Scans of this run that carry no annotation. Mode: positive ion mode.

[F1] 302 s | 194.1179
93.0698 ... 4
107.0490 ... 5
107.0856 ... 5
121.1010 ... 5
131.0857 ... 3
135.0440 ... 55
135.0803 ... 5
135.1166 ... 3
136.0473 ... 5
149.0600 ... 3
149.0961 ... 10
177.0903 ... 5
177.1266 ... 3
194.1175 ... 100

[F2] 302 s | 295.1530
121.1014 ... 20
133.1010 ... 20
159.1171 ... 20
161.0963 ... 24
175.1122 ... 21
189.0909 ... 23
189.1275 ... 22
231.1018 ... 25
231.1375 ... 26
250.1447 ... 24
277.1441 ... 26
278.1402 ... 35
279.1220 ... 24
295.1519 ... 100

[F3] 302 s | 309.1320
189.0908 ... 18
203.1071 ... 21
217.1225 ... 36
236.1280 ... 21
245.1178 ... 32
263.1277 ... 25
264.1237 ... 29
275.1279 ... 18
291.1222 ... 37
291.1589 ... 21
292.1191 ... 32
292.1557 ... 21
293.1371 ... 23
309.1309 ... 100

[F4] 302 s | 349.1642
133.1016 ... 15
157.1012 ... 16
161.0956 ... 15
215.1072 ... 15
229.1217 ... 16
243.1378 ... 16
285.1482 ... 27
303.1585 ... 16
313.1433 ... 16
331.1178 ... 19
331.1544 ... 32
332.1518 ... 29
332.1870 ... 14
349.1641 ... 100

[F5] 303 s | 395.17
313.1426 ... 34
315.1585 ... 40
331.1535 ... 39
333.1324 ... 38
333.1693 ... 31
343.1543 ... 34
359.1496 ... 41
360.1472 ... 29
361.1273 ... 51
361.1653 ... 49
377.1609 ... 37
378.1583 ... 36
379.1339 ... 47
395.1674 ... 100

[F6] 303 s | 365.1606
166.1227 ... 22
171.1164 ... 20
259.1326 ... 20
283.1334 ... 23
301.1440 ... 30
303.1594 ... 22
319.1555 ... 26
329.1388 ... 23
331.1552 ... 22
343.1118 ... 23
347.1509 ... 32
348.1483 ... 33
349.1655 ... 20
365.1586 ... 100

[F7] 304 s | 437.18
87.0442 ... 27
89.0596 ... 52
133.0858 ... 35
357.1318 ... 41
357.1704 ... 26
375.1433 ... 27
376.2037 ... 26
385.1672 ... 33
402.1590 ... 26
403.1322 ... 47
419.1733 ... 35
420.1651 ... 42
421.1401 ... 33
437.1795 ... 100

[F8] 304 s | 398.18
145.1015 ... 26
189.0914 ... 25
229.1224 ... 23
271.1324 ... 41
289.1430 ... 38
299.1270 ... 43
317.1379 ... 72
317.1744 ... 27
335.1489 ... 65
345.1331 ... 57
345.1700 ... 37
363.1439 ... 100
363.1816 ... 33
381.1535 ... 66

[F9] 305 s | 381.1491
229.1231 ... 43
255.1380 ... 49
273.1484 ... 47
299.1274 ... 47
301.1428 ... 75
317.1380 ... 67
319.1540 ... 52
329.1383 ... 50
345.1324 ... 55
347.1493 ... 100
363.1418 ... 72
364.1403 ... 44
365.1601 ... 76
381.1517 ... 94

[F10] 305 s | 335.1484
145.1008 ... 10
157.1012 ... 11
159.1168 ... 9
201.1273 ... 9
229.1228 ... 12
243.1381 ... 14
271.1327 ... 19
289.1436 ... 18
290.1415 ... 9
317.1389 ... 27
317.1752 ... 11
318.1352 ... 17
318.1737 ... 10
335.1473 ... 100

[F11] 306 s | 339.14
173.0958 ... 35
229.1222 ... 38
231.1375 ... 32
247.1317 ... 33
259.1325 ... 36
275.1271 ... 61
277.1422 ... 40
303.1223 ... 32
305.1376 ... 58
321.1329 ... 64
322.1330 ... 32
323.1117 ... 54
323.1487 ... 60
339.1412 ... 100

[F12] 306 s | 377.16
93.0700 ... 7
109.0648 ... 7
119.0857 ... 8
171.1166 ... 7
271.1323 ... 7
285.1477 ... 10
313.1431 ... 12
331.1541 ... 13
332.1526 ... 9
341.1385 ... 7
359.1490 ... 19
360.1444 ... 11
360.1844 ... 9
377.1582 ... 100

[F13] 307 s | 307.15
119.0855 ... 13
143.0856 ... 11
145.1009 ... 12
159.1167 ... 14
171.1168 ... 12
173.0958 ... 12
187.1118 ... 11
201.1275 ... 11
215.1436 ... 11
243.1383 ... 17
261.1489 ... 11
289.1442 ... 17
290.1403 ... 20
307.1524 ... 100

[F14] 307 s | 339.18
119.0855 ... 15
215.1073 ... 17
229.1223 ... 18
231.1384 ... 18
259.1328 ... 18
275.1273 ... 26
277.1430 ... 24
293.1379 ... 16
303.1222 ... 17
305.1377 ... 30
321.1332 ... 19
322.1317 ... 19
323.1489 ... 33
339.1782 ... 100

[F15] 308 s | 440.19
109.0650 ... 56
183.1170 ... 35
295.1316 ... 34
299.1279 ... 41
313.1430 ... 48
331.1543 ... 36
341.1375 ... 61
341.1749 ... 45
359.1493 ... 85
377.1590 ... 74
387.1382 ... 75
387.1812 ... 47
405.1502 ... 100
423.1641 ... 48

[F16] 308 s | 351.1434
157.1011 ... 19
199.1115 ... 20
259.1324 ... 23
287.1272 ... 25
287.1632 ... 20
289.1435 ... 19
305.1382 ... 28
315.1214 ... 21
315.1587 ... 22
333.1325 ... 32
333.1702 ... 22
334.1336 ... 19
335.1486 ... 30
351.1417 ... 100

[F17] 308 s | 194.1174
93.0699 ... 4
105.0698 ... 3
107.0491 ... 5
107.0856 ... 5
121.1012 ... 5
131.0853 ... 4
135.0439 ... 56
135.0802 ... 6
135.1168 ... 3
136.0473 ... 5
149.0960 ... 9
176.1063 ... 4
177.0900 ... 6
194.1174 ... 100

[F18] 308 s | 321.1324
145.1011 ... 12
159.1164 ... 11
187.1120 ... 11
215.1063 ... 12
229.1224 ... 16
257.1161 ... 15
257.1530 ... 19
275.1267 ... 14
285.1484 ... 14
303.1232 ... 19
303.1563 ... 19
304.1193 ... 13
304.1563 ... 16
321.1310 ... 100

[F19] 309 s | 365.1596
241.1225 ... 19
255.1380 ... 24
273.1476 ... 19
283.1342 ... 22
285.1476 ... 17
301.1429 ... 29
319.1541 ... 24
329.1377 ... 26
331.1541 ... 25
343.1125 ... 39
347.1490 ... 38
348.1456 ... 27
349.1655 ... 27
365.1573 ... 100

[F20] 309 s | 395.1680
297.1481 ... 32
315.1222 ... 41
315.1589 ... 44
331.1542 ... 42
333.1317 ... 36
333.1699 ... 39
343.1543 ... 41
361.1277 ... 48
361.1657 ... 47
377.1596 ... 36
378.1563 ... 38
379.1340 ... 47
379.1810 ... 32
395.1670 ... 100

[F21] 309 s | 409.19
89.0597 ... 43
157.1015 ... 43
243.1381 ... 43
301.1439 ... 48
311.1270 ... 45
313.1433 ... 49
327.1597 ... 51
329.1379 ... 91
345.1335 ... 55
347.1489 ... 88
375.1413 ... 100
391.1391 ... 49
392.1742 ... 54
393.1541 ... 97

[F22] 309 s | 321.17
105.0698 ... 20
145.1013 ... 19
173.0965 ... 18
215.1073 ... 18
215.1437 ... 17
229.1219 ... 22
257.1166 ... 25
257.1531 ... 19
275.1277 ... 23
303.1230 ... 37
303.1588 ... 27
304.1187 ... 17
304.1555 ... 29
321.1687 ... 100

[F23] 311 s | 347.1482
95.0493 ... 9
105.0700 ... 8
109.0649 ... 10
119.0857 ... 9
121.1014 ... 8
145.1014 ... 9
199.1119 ... 8
241.1227 ... 9
283.1325 ... 11
301.1432 ... 16
329.1384 ... 20
329.1764 ... 9
330.1364 ... 9
347.1477 ... 100

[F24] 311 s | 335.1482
119.0855 ... 12
145.1013 ... 12
157.1008 ... 12
159.1169 ... 15
171.1168 ... 12
225.1281 ... 12
229.1224 ... 17
243.1385 ... 14
271.1330 ... 22
289.1437 ... 22
317.1378 ... 25
317.1754 ... 12
318.1354 ... 13
335.1472 ... 100

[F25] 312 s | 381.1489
171.1171 ... 33
255.1382 ... 39
271.1328 ... 38
283.1324 ... 37
301.1425 ... 69
317.1379 ... 50
319.1534 ... 53
329.1380 ... 44
335.1485 ... 35
345.1338 ... 36
347.1491 ... 85
363.1440 ... 53
365.1602 ... 77
381.1516 ... 100

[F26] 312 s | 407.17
87.0439 ... 16
89.0597 ... 22
109.0650 ... 17
119.0860 ... 16
164.9503 ... 21
325.1433 ... 19
327.1595 ... 21
343.1551 ... 22
345.1707 ... 18
361.1639 ... 16
371.1480 ... 20
389.1580 ... 23
390.2204 ... 23
407.1683 ... 100

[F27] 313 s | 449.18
83.0493 ... 18
89.0598 ... 26
95.0492 ... 16
105.0701 ... 15
107.0857 ... 16
109.0649 ... 17
121.1009 ... 17
161.0965 ... 15
369.1699 ... 16
385.1640 ... 25
413.1595 ... 15
431.1678 ... 27
433.1923 ... 15
449.1769 ... 100

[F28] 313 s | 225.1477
85.0286 ... 100
99.0442 ... 38
107.0856 ... 35
109.0649 ... 21
121.1013 ... 21
123.0804 ... 32
123.1169 ... 64
149.0963 ... 19
151.0756 ... 20
167.1067 ... 23
179.1068 ... 27
207.1027 ... 20
207.1381 ... 87
225.1484 ... 44

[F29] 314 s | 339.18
187.1116 ... 10
205.1220 ... 9
229.1219 ... 10
259.1331 ... 12
275.1271 ... 12
277.1431 ... 11
293.1378 ... 10
303.1222 ... 9
303.1583 ... 9
305.1380 ... 17
321.1333 ... 11
322.1330 ... 10
323.1488 ... 19
339.1783 ... 100

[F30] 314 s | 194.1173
91.0543 ... 3
93.0699 ... 3
107.0492 ... 5
107.0856 ... 6
121.0649 ... 2
121.1011 ... 5
131.0856 ... 3
135.0440 ... 53
135.0801 ... 4
135.1166 ... 4
136.0474 ... 5
149.0961 ... 8
177.0910 ... 5
194.1176 ... 100

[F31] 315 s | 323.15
113.0598 ... 17
145.1012 ... 16
157.1013 ... 17
189.0909 ... 15
203.1068 ... 17
217.1222 ... 21
259.1335 ... 28
277.1436 ... 20
287.1265 ... 16
289.1430 ... 16
305.1376 ... 29
305.1740 ... 18
306.1357 ... 18
323.1469 ... 100

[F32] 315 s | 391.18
107.0856 ... 4
109.0651 ... 4
149.0234 ... 100
150.0269 ... 10
161.0963 ... 4
167.0337 ... 9
171.1170 ... 4
327.1588 ... 5
328.1592 ... 4
373.1213 ... 6
373.1628 ... 6
374.1636 ... 6
375.1451 ... 5
391.1743 ... 38

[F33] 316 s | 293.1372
107.0857 ... 15
119.0856 ... 14
145.1012 ... 15
159.1171 ... 19
167.0941 ... 23
173.1326 ... 12
187.1125 ... 14
201.1279 ... 13
229.1221 ... 20
247.1326 ... 22
248.1267 ... 15
275.1290 ... 25
276.1241 ... 23
293.1366 ... 100

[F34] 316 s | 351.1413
119.0855 ... 20
217.1235 ... 20
243.1387 ... 23
259.1329 ... 22
271.1325 ... 24
287.1274 ... 30
289.1432 ... 26
305.1379 ... 27
315.1586 ... 23
317.1385 ... 22
333.1328 ... 44
333.1698 ... 25
335.1486 ... 35
351.1420 ... 100

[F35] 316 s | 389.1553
93.0701 ... 8
95.0491 ... 7
107.0856 ... 8
109.0650 ... 7
119.0853 ... 7
133.1013 ... 7
173.0967 ... 7
283.1333 ... 7
343.1543 ... 8
349.1258 ... 7
349.1648 ... 7
371.1475 ... 12
372.1444 ... 8
389.1580 ... 100

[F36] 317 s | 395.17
271.1326 ... 38
285.1478 ... 43
315.1585 ... 58
331.1541 ... 62
333.1694 ... 44
343.1541 ... 38
359.1490 ... 45
361.1258 ... 64
361.1668 ... 59
377.1590 ... 61
378.1572 ... 47
379.1344 ... 60
379.1818 ... 51
395.1670 ... 100

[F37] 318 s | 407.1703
91.0540 ... 16
119.0857 ... 20
171.1162 ... 17
297.1465 ... 16
343.1528 ... 33
345.1687 ... 17
371.1470 ... 20
373.1273 ... 17
389.1583 ... 36
390.1551 ... 18
390.2161 ... 30
391.1364 ... 16
391.1758 ... 17
407.1658 ... 100

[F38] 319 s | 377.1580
81.0702 ... 8
93.0699 ... 18
105.0701 ... 9
109.0650 ... 9
187.1118 ... 9
285.1483 ... 12
313.1428 ... 18
315.1566 ... 10
331.1545 ... 15
332.1506 ... 11
359.1483 ... 24
360.1471 ... 16
361.1649 ... 9
377.1576 ... 100

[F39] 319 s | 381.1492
157.1009 ... 54
255.1378 ... 53
271.1330 ... 58
283.1329 ... 51
299.1278 ... 59
301.1429 ... 92
317.1384 ... 73
319.1535 ... 57
329.1378 ... 52
345.1329 ... 59
347.1494 ... 100
363.1407 ... 72
365.1609 ... 85
381.1501 ... 93

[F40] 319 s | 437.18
93.0700 ... 59
95.0492 ... 65
135.0804 ... 58
189.0910 ... 55
311.1632 ... 55
313.1419 ... 65
357.1336 ... 56
357.1714 ... 100
373.1644 ... 63
375.1823 ... 61
385.1642 ... 66
401.1586 ... 57
403.1384 ... 67
403.1756 ... 77

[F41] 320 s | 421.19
109.0649 ... 12
135.0805 ... 12
339.1603 ... 10
341.1388 ... 12
357.1706 ... 12
359.1484 ... 11
359.1848 ... 12
385.1649 ... 16
387.1435 ... 11
403.1353 ... 11
403.1806 ... 20
404.1712 ... 14
405.1497 ... 20
421.1884 ... 100

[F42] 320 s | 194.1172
93.0700 ... 4
95.0492 ... 3
107.0491 ... 3
107.0855 ... 6
121.1013 ... 5
122.0601 ... 3
131.0858 ... 3
135.0440 ... 52
135.0802 ... 4
135.1168 ... 5
136.0475 ... 6
149.0963 ... 9
177.0904 ... 4
194.1176 ... 100

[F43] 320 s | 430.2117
87.0441 ... 79
89.0599 ... 68
95.0491 ... 78
107.0857 ... 63
109.0650 ... 71
119.0858 ... 60
331.1536 ... 71
349.1287 ... 66
349.1657 ... 67
359.1469 ... 77
377.1599 ... 86
389.1568 ... 60
395.1326 ... 66
395.1772 ... 100

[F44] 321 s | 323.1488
145.1014 ... 16
157.1013 ... 15
159.1167 ... 15
161.0962 ... 15
203.1069 ... 15
217.1225 ... 17
231.1381 ... 15
259.1331 ... 22
261.1480 ... 15
277.1433 ... 17
305.1379 ... 28
306.1369 ... 18
307.1546 ... 16
323.1469 ... 100

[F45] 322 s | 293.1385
93.0700 ... 11
145.1013 ... 13
159.1168 ... 16
166.1226 ... 12
173.0967 ... 13
187.1119 ... 17
201.1273 ... 14
229.1222 ... 17
247.1335 ... 19
248.1283 ... 15
275.1284 ... 22
276.1255 ... 18
276.1610 ... 13
293.1365 ... 100

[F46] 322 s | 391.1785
149.0235 ... 100
150.0268 ... 11
159.1173 ... 5
167.0340 ... 9
267.1372 ... 5
294.2782 ... 5
327.1597 ... 6
345.1718 ... 5
355.1512 ... 6
356.1539 ... 5
373.1259 ... 5
373.1660 ... 9
374.1625 ... 7
391.1740 ... 43

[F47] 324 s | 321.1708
107.0857 ... 13
133.1013 ... 12
159.1172 ... 13
171.1165 ... 13
201.1270 ... 12
229.1216 ... 14
257.1171 ... 16
257.1528 ... 22
275.1644 ... 14
285.1487 ... 16
303.1227 ... 26
303.1593 ... 25
304.1559 ... 20
321.1684 ... 100

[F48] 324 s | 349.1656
145.1015 ... 14
171.1169 ... 15
243.1379 ... 18
257.1531 ... 14
285.1483 ... 29
287.1277 ... 13
303.1229 ... 13
303.1596 ... 15
313.1432 ... 16
331.1163 ... 13
331.1544 ... 29
332.1520 ... 22
333.1334 ... 15
349.1636 ... 100

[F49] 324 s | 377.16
93.0701 ... 9
107.0856 ... 8
145.1012 ... 8
225.1275 ... 9
267.1385 ... 7
271.1324 ... 8
285.1481 ... 10
313.1432 ... 11
331.1541 ... 14
341.1387 ... 8
359.1483 ... 16
359.1870 ... 9
360.1421 ... 11
377.1581 ... 100

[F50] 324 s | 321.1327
145.1011 ... 12
157.1011 ... 12
173.0961 ... 13
173.1328 ... 14
229.1227 ... 17
257.1179 ... 14
257.1524 ... 19
275.1295 ... 16
275.1603 ... 16
285.1479 ... 15
303.1222 ... 19
303.1588 ... 29
304.1567 ... 21
321.1308 ... 100

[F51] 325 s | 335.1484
145.1013 ... 12
173.0960 ... 11
201.1275 ... 11
229.1220 ... 13
243.1385 ... 13
271.1334 ... 14
289.1443 ... 17
299.1269 ... 13
317.1386 ... 23
317.1756 ... 15
318.1418 ... 12
318.1706 ... 13
319.1548 ... 11
335.1473 ... 100

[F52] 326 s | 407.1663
171.1171 ... 16
216.1747 ... 36
269.1540 ... 17
283.1333 ... 16
327.1593 ... 17
343.1539 ... 24
345.1695 ... 17
371.1481 ... 20
373.1677 ... 17
389.1589 ... 33
390.2179 ... 26
391.1389 ... 16
391.1824 ... 18
407.1675 ... 100

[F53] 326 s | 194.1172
93.0700 ... 3
107.0492 ... 3
107.0856 ... 6
121.0649 ... 2
121.1012 ... 5
131.0856 ... 2
135.0441 ... 53
135.0808 ... 4
135.1167 ... 5
136.0475 ... 6
149.0963 ... 7
177.0912 ... 4
177.1272 ... 2
194.1176 ... 100

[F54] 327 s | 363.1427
119.0857 ... 14
143.0858 ... 14
157.1018 ... 15
173.0964 ... 13
183.1170 ... 13
299.1639 ... 20
317.1380 ... 16
317.1747 ... 21
327.1593 ... 18
345.1328 ... 18
345.1699 ... 29
346.1678 ... 22
347.1497 ... 14
363.1412 ... 100

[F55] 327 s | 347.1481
93.0701 ... 10
109.0651 ... 10
145.1015 ... 10
157.1015 ... 10
171.1164 ... 12
197.1327 ... 10
283.1327 ... 14
283.1690 ... 10
301.1436 ... 18
302.1435 ... 9
329.1382 ... 17
329.1764 ... 13
330.1361 ... 11
347.1475 ... 100

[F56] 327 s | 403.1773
95.0858 ... 11
107.0856 ... 8
109.0650 ... 10
119.0855 ... 11
123.0806 ... 9
133.1014 ... 10
135.0806 ... 8
323.1489 ... 9
351.1437 ... 8
363.1422 ... 9
369.1535 ... 10
385.1646 ... 14
386.1641 ... 9
403.1736 ... 100

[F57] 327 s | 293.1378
93.0700 ... 13
107.0857 ... 13
134.0964 ... 28
145.1013 ... 13
159.1171 ... 20
187.1116 ... 23
201.1268 ... 14
229.1223 ... 25
233.1175 ... 15
247.1320 ... 20
248.1276 ... 19
275.1284 ... 20
276.1239 ... 24
293.1366 ... 100

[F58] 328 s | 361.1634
93.0699 ... 9
95.0857 ... 10
107.0856 ... 10
109.0649 ... 10
109.1012 ... 9
133.1010 ... 8
145.1015 ... 8
255.1371 ... 10
297.1480 ... 10
309.1344 ... 11
315.1602 ... 11
343.1551 ... 14
344.1522 ... 15
361.1635 ... 100

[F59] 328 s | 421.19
109.0648 ... 18
119.0857 ... 13
157.1013 ... 15
171.1168 ... 13
241.1226 ... 13
311.1639 ... 15
357.1701 ... 17
359.1451 ... 17
385.1638 ... 21
387.1428 ... 15
403.1788 ... 19
404.1747 ... 13
405.1522 ... 18
421.1867 ... 100

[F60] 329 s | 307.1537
107.0856 ... 16
119.0855 ... 13
145.1011 ... 13
157.1009 ... 13
173.0966 ... 16
187.1122 ... 14
243.1385 ... 14
261.1485 ... 16
261.9719 ... 17
271.1328 ... 13
289.1435 ... 20
289.9672 ... 22
290.1415 ... 14
307.1523 ... 100

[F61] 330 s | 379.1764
89.0598 ... 36
208.1704 ... 18
255.1380 ... 19
299.1267 ... 17
299.1641 ... 16
315.1587 ... 26
333.1704 ... 16
343.1542 ... 23
345.1335 ... 20
361.1218 ... 16
361.1664 ... 29
362.1630 ... 24
363.1419 ... 17
379.1737 ... 100

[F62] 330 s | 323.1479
115.0754 ... 25
145.1009 ... 13
159.1174 ... 13
173.1328 ... 13
203.1070 ... 13
217.1233 ... 17
231.1380 ... 17
259.1327 ... 21
261.1490 ... 14
277.1431 ... 17
287.1272 ... 15
305.1378 ... 25
307.1543 ... 17
323.1471 ... 100

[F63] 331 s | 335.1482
107.0856 ... 10
145.1005 ... 10
159.1170 ... 10
215.1078 ... 10
229.1223 ... 17
243.1367 ... 11
271.1331 ... 16
273.1480 ... 10
289.1437 ... 19
317.1384 ... 21
317.1745 ... 11
318.1363 ... 12
319.1490 ... 10
335.1473 ... 100

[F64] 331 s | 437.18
173.0964 ... 49
311.1642 ... 51
339.1600 ... 53
355.1544 ... 66
357.1700 ... 82
373.1666 ... 67
375.1438 ... 54
375.1814 ... 55
385.1655 ... 72
401.1591 ... 53
403.1364 ... 56
403.1820 ... 100
419.1680 ... 52
421.1915 ... 83

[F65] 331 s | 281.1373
93.0700 ... 16
105.0700 ... 18
107.0855 ... 18
119.0855 ... 17
161.0962 ... 19
175.1113 ... 21
189.1267 ... 18
203.1070 ... 20
217.1224 ... 39
235.1323 ... 27
245.1178 ... 24
263.1275 ... 32
264.1591 ... 20
281.1363 ... 100

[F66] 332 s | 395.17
285.1485 ... 58
313.1432 ... 57
315.1584 ... 74
331.1546 ... 62
333.1326 ... 50
333.1699 ... 62
343.1546 ... 63
359.1492 ... 55
361.1270 ... 71
361.1655 ... 100
377.1595 ... 65
379.1330 ... 56
379.1796 ... 73
395.1660 ... 100

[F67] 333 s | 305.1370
107.0854 ... 9
119.0858 ... 7
157.1016 ... 7
171.1171 ... 9
185.0961 ... 8
199.1121 ... 7
217.1218 ... 7
231.1382 ... 7
259.1324 ... 11
259.1690 ... 8
261.1454 ... 9
287.1278 ... 10
287.1594 ... 11
305.1362 ... 100

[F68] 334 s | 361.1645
95.0856 ... 10
109.0652 ... 8
119.0858 ... 7
133.1013 ... 7
145.1013 ... 7
183.1171 ... 6
255.1383 ... 8
297.1483 ... 9
309.1328 ... 8
315.1586 ... 10
321.1314 ... 6
343.1537 ... 15
344.1526 ... 9
361.1633 ... 100

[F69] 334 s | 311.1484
119.0855 ... 42
133.1013 ... 43
159.1171 ... 41
205.1236 ... 41
219.1382 ... 40
231.1380 ... 45
233.1173 ... 39
247.1329 ... 47
249.1484 ... 38
275.1277 ... 50
277.1431 ... 64
293.1381 ... 72
295.1541 ... 55
311.1450 ... 100

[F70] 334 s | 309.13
119.0856 ... 26
133.1012 ... 37
187.1116 ... 25
203.1068 ... 25
245.1172 ... 38
245.1541 ... 25
247.1327 ... 26
263.1268 ... 30
273.1118 ... 27
291.1230 ... 44
292.1202 ... 26
292.1563 ... 29
293.1368 ... 35
309.1310 ... 100

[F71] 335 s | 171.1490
83.0857 ... 13
89.0710 ... 80
90.0743 ... 3
171.1492 ... 100

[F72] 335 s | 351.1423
145.1012 ... 27
173.1328 ... 27
199.1120 ... 31
287.1295 ... 36
287.1641 ... 33
289.1432 ... 31
305.1374 ... 36
315.1584 ... 31
317.1382 ... 42
333.1331 ... 42
333.1702 ... 38
334.1676 ... 38
335.1489 ... 52
351.1413 ... 100

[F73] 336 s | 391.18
109.0649 ... 4
149.0235 ... 100
150.0268 ... 10
167.0340 ... 9
173.0961 ... 4
197.1325 ... 4
267.1375 ... 4
285.1478 ... 5
309.1476 ... 5
327.1582 ... 6
345.1699 ... 4
355.1546 ... 5
373.1648 ... 8
374.1622 ... 7

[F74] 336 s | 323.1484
145.1015 ... 15
159.1171 ... 16
171.1172 ... 18
231.1385 ... 18
259.1331 ... 32
277.1438 ... 17
287.1276 ... 21
287.1640 ... 19
289.1436 ... 17
305.1379 ... 30
305.1740 ... 16
306.1736 ... 20
307.1543 ... 17
323.1473 ... 100

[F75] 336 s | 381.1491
243.1381 ... 48
255.1384 ... 43
257.1523 ... 41
283.1330 ... 39
299.1640 ... 45
301.1428 ... 80
317.1384 ... 58
319.1540 ... 72
329.1379 ... 67
335.1484 ... 45
347.1492 ... 100
363.1393 ... 53
365.1597 ... 90
381.1497 ... 63

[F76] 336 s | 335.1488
107.0856 ... 10
119.0855 ... 10
171.1167 ... 10
229.1217 ... 12
243.1382 ... 10
253.1223 ... 9
271.1328 ... 18
273.1476 ... 9
289.1431 ... 13
299.1273 ... 11
317.1381 ... 20
317.1752 ... 11
319.1507 ... 11
335.1469 ... 100

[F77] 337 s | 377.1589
135.0805 ... 9
157.1016 ... 10
206.1539 ... 18
285.1476 ... 9
313.1432 ... 14
315.1587 ... 9
331.1546 ... 14
333.1709 ... 9
341.1378 ... 13
341.1760 ... 8
359.1492 ... 20
359.1869 ... 10
360.1468 ... 10
377.1580 ... 100

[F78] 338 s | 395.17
243.1376 ... 53
269.1536 ... 55
285.1483 ... 58
313.1429 ... 52
315.1585 ... 85
331.1539 ... 68
333.1705 ... 58
343.1546 ... 59
359.1489 ... 56
361.1270 ... 58
361.1667 ... 100
377.1581 ... 80
379.1316 ... 48
379.1795 ... 72

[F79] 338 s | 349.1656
105.0700 ... 11
107.0855 ... 14
157.1017 ... 11
171.1169 ... 11
187.1121 ... 11
243.1385 ... 14
257.1533 ... 12
269.1527 ... 12
285.1483 ... 24
303.1588 ... 16
313.1428 ... 17
331.1538 ... 26
332.1526 ... 15
349.1635 ... 100

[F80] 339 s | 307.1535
123.0807 ... 11
133.1011 ... 10
145.1011 ... 13
159.1170 ... 14
171.1171 ... 12
173.0962 ... 11
201.1274 ... 13
229.1222 ... 10
243.1372 ... 16
261.1476 ... 14
262.1453 ... 11
289.1432 ... 21
290.1400 ... 13
307.1521 ... 100

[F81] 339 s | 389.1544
107.0857 ... 10
109.0649 ... 7
133.1011 ... 6
145.1014 ... 8
177.0907 ... 7
297.1491 ... 8
325.1431 ... 6
325.1777 ... 6
343.1556 ... 8
371.1497 ... 10
371.1856 ... 7
372.1443 ... 6
372.1839 ... 9
389.1577 ... 100

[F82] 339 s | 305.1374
93.0701 ... 12
124.0758 ... 11
138.0912 ... 14
171.1173 ... 12
185.1324 ... 11
199.1116 ... 11
259.1331 ... 11
259.1688 ... 12
260.1306 ... 10
287.1273 ... 15
287.1644 ... 12
288.1241 ... 12
288.1599 ... 13
305.1366 ... 100

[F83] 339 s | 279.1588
105.0700 ... 30
107.0856 ... 47
109.0648 ... 37
121.1012 ... 24
123.1170 ... 26
145.1012 ... 27
159.1172 ... 35
173.1326 ... 24
215.1060 ... 28
233.1157 ... 35
261.1121 ... 30
261.1481 ... 37
262.1445 ... 34
279.1575 ... 100

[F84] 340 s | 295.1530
95.0493 ... 17
119.0855 ... 16
121.1012 ... 19
161.0958 ... 16
166.1228 ... 19
189.1271 ... 18
217.1225 ... 16
231.1387 ... 23
249.1478 ... 19
259.1329 ... 16
277.1062 ... 16
277.1432 ... 26
278.1410 ... 21
295.1516 ... 100

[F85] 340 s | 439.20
109.0649 ... 46
121.1013 ... 39
173.0963 ... 41
313.1425 ... 51
341.1379 ... 42
341.1757 ... 47
359.1474 ... 61
359.1865 ... 51
377.1594 ... 57
387.1385 ... 71
387.1881 ... 58
405.1481 ... 100
405.1927 ... 46
423.1602 ... 46

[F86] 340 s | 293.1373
145.1010 ... 20
159.1169 ... 18
166.1225 ... 34
187.1117 ... 18
201.1281 ... 16
205.1220 ... 20
229.1235 ... 20
247.1325 ... 26
248.1279 ... 26
275.1279 ... 32
275.1639 ... 15
276.1238 ... 23
276.1606 ... 15
293.1365 ... 100

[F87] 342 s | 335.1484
81.0702 ... 15
159.1168 ... 13
171.1177 ... 13
215.1065 ... 11
229.1223 ... 16
243.1376 ... 16
271.1324 ... 21
273.1479 ... 12
289.1428 ... 17
317.1378 ... 24
317.1738 ... 14
318.1717 ... 13
319.1537 ... 12
335.1468 ... 100

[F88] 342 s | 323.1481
119.0856 ... 19
159.1175 ... 21
171.1170 ... 21
217.1220 ... 20
231.1379 ... 22
243.1378 ... 19
259.1324 ... 35
287.1273 ... 26
287.1637 ... 23
289.1431 ... 24
305.1372 ... 34
305.1746 ... 28
307.1543 ... 26
323.1469 ... 100

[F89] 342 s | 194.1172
93.0699 ... 3
107.0493 ... 5
107.0854 ... 5
121.1013 ... 4
124.0757 ... 2
135.0441 ... 57
135.0803 ... 3
135.1169 ... 4
136.0476 ... 6
149.0963 ... 6
152.0706 ... 4
153.0911 ... 2
177.0909 ... 3
194.1176 ... 100

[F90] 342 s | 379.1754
107.0857 ... 16
269.1527 ... 16
297.1476 ... 17
301.1432 ... 17
315.1588 ... 29
317.1437 ... 17
317.1751 ... 17
343.1544 ... 22
345.1335 ... 27
345.1645 ... 21
361.1657 ... 31
362.1626 ... 22
363.1422 ... 27
379.1736 ... 100

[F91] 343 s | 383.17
243.0824 ... 43
259.1332 ... 42
285.1486 ... 49
301.1431 ... 42
303.1588 ... 89
321.1336 ... 56
321.1636 ... 57
331.1543 ... 69
343.1532 ... 41
349.1279 ... 65
349.1657 ... 100
365.1602 ... 39
367.1349 ... 51
367.1779 ... 56

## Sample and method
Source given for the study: environmental samples
Acquired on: Q Exactive
Preparation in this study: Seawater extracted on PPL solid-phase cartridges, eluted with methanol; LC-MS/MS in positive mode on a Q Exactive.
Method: positive mode
Extract: PPL solid-phase extraction
Material: seawater dissolved organic matter
Data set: Marine DOM Hawaii K-Bay Survey
